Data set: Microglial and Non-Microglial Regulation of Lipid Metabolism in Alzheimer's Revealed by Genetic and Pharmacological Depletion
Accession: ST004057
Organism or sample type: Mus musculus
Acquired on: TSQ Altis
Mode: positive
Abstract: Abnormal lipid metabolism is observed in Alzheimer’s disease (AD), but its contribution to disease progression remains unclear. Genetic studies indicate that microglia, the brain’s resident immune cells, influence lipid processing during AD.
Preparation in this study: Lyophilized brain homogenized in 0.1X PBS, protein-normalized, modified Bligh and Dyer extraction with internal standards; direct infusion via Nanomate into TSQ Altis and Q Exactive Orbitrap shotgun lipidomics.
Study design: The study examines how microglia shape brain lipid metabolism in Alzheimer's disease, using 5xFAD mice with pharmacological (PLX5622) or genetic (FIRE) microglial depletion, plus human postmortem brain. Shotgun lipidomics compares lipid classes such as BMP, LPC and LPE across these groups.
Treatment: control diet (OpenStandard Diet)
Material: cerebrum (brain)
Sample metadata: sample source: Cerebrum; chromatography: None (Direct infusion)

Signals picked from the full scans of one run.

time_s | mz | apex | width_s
6 | 750.5 | 9.3e5 | 32
6 | 605.1 | 4.9e5 | 5
6 | 726.3 | 4.2e5 | 13
6 | 929.7 | 3.3e5 | 12
6 | 715.7 | 2.8e5 | 6
6 | 866.1 | 2.6e5 | 7
6 | 995.9 | 2.1e5 | 5
6 | 973.7 | 2.1e5 | 5
6 | 620.6 | 1.9e5 | 6
7 | 912.4 | 2.6e5 | 7
7 | 651.7 | 2.6e5 | 6
7 | 961.5 | 2.3e5 | 19
7 | 859.2 | 2.1e5 | 5
7 | 635.1 | 1.9e5 | 9
7 | 643.5 | 1.8e5 | 9
8 | 867.6 | 3.5e5 | 38
8 | 952.5 | 2.3e5 | 31
8 | 877.0 | 2.1e5 | 4
8 | 884.0 | 1.9e5 | 6
9 | 691.7 | 3.3e5 | 9
9 | 846.3 | 2.9e5 | 7
9 | 666.5 | 2.0e5 | 8
10 | 853.3 | 4.0e5 | 18
10 | 903.8 | 2.5e5 | 18
10 | 658.9 | 1.6e5 | 10
10 | 871.1 | 2.9e5 | 10
10 | 930.2 | 2.6e5 | 5
10 | 939.3 | 2.6e5 | 16
10 | 983.1 | 2.5e5 | 29
10 | 936.3 | 2.4e5 | 7
10 | 702.9 | 2.4e5 | 6
10 | 873.3 | 2.2e5 | 14
11 | 968.9 | 3.2e5 | 18
11 | 989.8 | 2.5e5 | 7
11 | 627.8 | 2.4e5 | 11
12 | 914.0 | 4.6e5 | 19
12 | 745.2 | 3.6e5 | 13
12 | 936.7 | 2.5e5 | 17
12 | 924.3 | 2.5e5 | 16
13 | 896.5 | 3.8e5 | 14
